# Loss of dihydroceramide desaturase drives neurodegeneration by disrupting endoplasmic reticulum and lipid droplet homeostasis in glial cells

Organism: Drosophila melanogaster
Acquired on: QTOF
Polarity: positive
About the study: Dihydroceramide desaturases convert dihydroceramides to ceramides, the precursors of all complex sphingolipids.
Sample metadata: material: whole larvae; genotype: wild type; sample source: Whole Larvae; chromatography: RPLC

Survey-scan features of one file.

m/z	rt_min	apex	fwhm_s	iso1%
396.332	4.16	1.8e4	5	29
121.051	4.18	5.6e4	31	7
400.306	4.22	1.1e5	5	24
352.306	4.22	2.3e4	5	21
405.261	4.22	1.7e4	5	28
383.279	4.22	1.4e4	5	25
470.384	4.22	1.1e4	5	33
484.399	4.23	1.2e4	5	34
520.340	4.26	1.8e5	5	26
356.280	4.29	3.8e4	5	23
308.280	4.31	2.1e4	5	18
291.253	4.31	1.3e4	5	20
395.277	4.35	1.2e4	6	28
384.275	4.40	5.2e4	5	22
406.257	4.40	2.9e4	6	24
422.231	4.40	1.5e4	6	25
102.177	4.42	1.3e5	3	-
478.293	4.50	1.7e4	6	23
284.332	4.55	8.3e4	7	19
326.378	4.56	1.9e4	6	23
496.340	4.78	1.5e4	6	29
457.401	4.83	1.5e5	6	27
400.343	4.84	7.8e5	6	25
102.177	5.13	1.4e5	5	-
485.357	5.13	1.2e4	6	54
444.369	5.15	1.2e4	6	27
496.341	5.21	3.2e5	6	24
328.321	5.23	1.4e4	6	21
522.356	5.25	7.4e4	6	26
864.625	5.27	1.3e4	6	44
426.359	5.28	4.0e5	7	29
820.599	5.36	2.4e4	6	45
776.573	5.43	4.6e4	6	41
454.293	5.50	6.0e4	6	24
289.238	5.51	1.1e4	6	22
732.547	5.52	7.3e4	6	40
480.309	5.57	1.9e4	6	25
688.521	5.61	9.7e4	6	35
522.356	5.66	1.2e5	6	28
644.495	5.71	1.1e5	6	35
